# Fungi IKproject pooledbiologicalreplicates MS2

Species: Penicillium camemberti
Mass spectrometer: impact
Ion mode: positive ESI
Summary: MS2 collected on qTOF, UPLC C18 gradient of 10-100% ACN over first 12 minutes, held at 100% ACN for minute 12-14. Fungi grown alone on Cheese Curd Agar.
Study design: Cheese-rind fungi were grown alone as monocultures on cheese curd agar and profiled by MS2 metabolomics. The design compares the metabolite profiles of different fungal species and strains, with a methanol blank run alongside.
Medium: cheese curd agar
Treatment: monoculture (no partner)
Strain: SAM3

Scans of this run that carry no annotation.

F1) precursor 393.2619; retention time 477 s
113.983 (38), 130.050 (24), 133.085 (22), 169.086 (28), 208.954 (31), 219.101 (28), 245.147 (22), 264.275 (23), 282.082 (26), 307.997 (26), 308.921 (28), 328.035 (23), 332.931 (24), 333.872 (32), 337.108 (41), 341.209 (22), 349.137 (36), 351.145 (22), 354.923 (22), 355.791 (25), 361.232 (31), 373.232 (24), 379.243 (24), 390.827 (44), 391.187 (35), 391.249 (31), 391.332 (22), 393.264 (100)

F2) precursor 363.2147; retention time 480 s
83.084 (19), 84.960 (38), 97.991 (18), 98.974 (25), 107.970 (16), 122.106 (16), 127.018 (20), 133.078 (20), 139.072 (16), 155.014 (22), 160.931 (18), 164.940 (21), 172.006 (17), 175.032 (19), 181.955 (16), 182.950 (44), 186.219 (23), 187.078 (16), 197.115 (21), 201.080 (16), 229.950 (17), 238.010 (16), 245.824 (17), 250.003 (17), 250.914 (17), 263.008 (18), 275.211 (19), 363.214 (100)

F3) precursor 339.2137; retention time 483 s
80.948 (4), 135.003 (7), 149.097 (7), 171.102 (4), 189.025 (4), 195.097 (4), 198.128 (11), 215.017 (4), 234.006 (4), 239.926 (4), 250.096 (4), 259.143 (4), 260.104 (4), 262.900 (6), 282.071 (5), 282.118 (4), 283.185 (4), 291.163 (6), 292.031 (4), 296.041 (4), 297.141 (4), 315.181 (4), 323.159 (4), 336.248 (11), 337.104 (73), 337.236 (19), 337.259 (6), 339.215 (100)

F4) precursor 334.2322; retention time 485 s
90.975 (5), 119.085 (80), 120.090 (15), 123.042 (5), 132.986 (5), 156.886 (5), 166.005 (6), 196.106 (6), 212.238 (12), 235.242 (5), 237.059 (7), 254.049 (6), 261.097 (5), 264.062 (8), 276.020 (5), 277.214 (7), 280.089 (7), 281.249 (7), 285.128 (5), 293.159 (5), 299.263 (6), 300.126 (5), 315.162 (11), 331.205 (6), 332.193 (5), 332.220 (28), 332.332 (100), 334.235 (56)

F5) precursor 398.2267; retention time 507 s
81.069 (23), 137.020 (15), 140.068 (37), 141.071 (14), 152.071 (54), 174.859 (14), 174.885 (15), 177.006 (13), 182.971 (13), 239.132 (66), 239.153 (15), 257.143 (24), 266.881 (13), 269.147 (100), 275.153 (16), 293.179 (37), 303.876 (14), 309.279 (24), 310.280 (14), 311.191 (16), 314.185 (13), 317.204 (19), 317.229 (15), 319.229 (15), 325.100 (16), 334.187 (13), 339.135 (15), 398.228 (79)

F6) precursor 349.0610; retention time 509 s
80.948 (100), 101.094 (59), 104.971 (52), 116.998 (52), 147.125 (50), 158.961 (67), 175.150 (61), 189.007 (53), 192.107 (52), 210.116 (65), 215.108 (52), 230.160 (53), 232.849 (59), 248.112 (59), 257.853 (59), 258.073 (58), 259.916 (50), 266.215 (50), 266.929 (50), 291.193 (79), 326.082 (65), 328.136 (58), 329.251 (79), 330.144 (53), 330.253 (77), 346.276 (73), 347.208 (68), 349.062 (83)

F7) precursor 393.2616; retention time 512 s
82.946 (11), 85.064 (11), 93.069 (15), 98.982 (13), 129.061 (11), 149.022 (38), 155.002 (11), 184.077 (13), 208.128 (12), 210.048 (12), 230.085 (14), 231.000 (11), 235.082 (11), 243.091 (11), 243.979 (11), 249.002 (13), 255.976 (14), 258.983 (11), 293.191 (13), 295.151 (16), 310.167 (22), 317.178 (44), 317.205 (18), 318.210 (13), 323.102 (12), 329.202 (17), 335.188 (15), 393.262 (100)

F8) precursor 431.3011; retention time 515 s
203.111 (24), 212.117 (3), 294.195 (100), 294.697 (32), 295.197 (7), 303.199 (5), 331.180 (4)

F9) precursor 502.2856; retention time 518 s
120.964 (23), 140.065 (20), 224.090 (21), 250.919 (21), 281.132 (23), 286.992 (24), 317.232 (24), 334.233 (23), 341.103 (25), 352.232 (20), 366.802 (23), 370.206 (23), 391.813 (20), 421.874 (23), 422.316 (20), 423.067 (23), 425.103 (28), 441.138 (23), 441.237 (41), 442.174 (22), 453.215 (23), 453.871 (26), 459.246 (60), 461.260 (25), 476.231 (27), 496.221 (21), 500.257 (21), 502.288 (100)

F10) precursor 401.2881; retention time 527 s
111.008 (12), 123.116 (8), 129.020 (13), 133.055 (5), 135.004 (7), 151.145 (6), 184.076 (6), 188.963 (6), 192.868 (6), 209.082 (5), 211.899 (5), 217.953 (8), 224.019 (9), 234.004 (6), 256.153 (6), 259.161 (7), 262.285 (6), 290.212 (9), 297.797 (6), 311.296 (7), 315.187 (6), 319.192 (6), 320.202 (11), 325.208 (8), 337.204 (10), 343.218 (13), 397.952 (6), 401.287 (100)

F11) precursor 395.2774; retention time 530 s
97.100 (27), 108.007 (23), 109.102 (24), 129.988 (23), 131.002 (42), 140.143 (22), 148.975 (30), 166.943 (24), 179.032 (24), 184.071 (60), 184.950 (100), 185.079 (41), 186.949 (61), 188.956 (23), 192.058 (29), 207.078 (26), 231.017 (28), 240.982 (22), 264.267 (30), 265.146 (47), 267.194 (23), 281.123 (33), 285.165 (26), 321.213 (25), 337.204 (31), 390.292 (26), 393.205 (33), 395.278 (99)

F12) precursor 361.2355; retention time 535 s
90.975 (25), 91.055 (82), 93.071 (10), 97.991 (9), 105.034 (100), 119.088 (20), 127.940 (14), 131.000 (17), 145.017 (10), 148.945 (9), 158.965 (11), 163.075 (99), 165.021 (13), 167.041 (12), 174.009 (12), 175.006 (10), 189.097 (9), 198.915 (13), 218.082 (9), 240.288 (11), 251.996 (11), 266.137 (9), 268.301 (14), 277.076 (17), 321.204 (9), 344.328 (9), 358.346 (10), 361.232 (42)
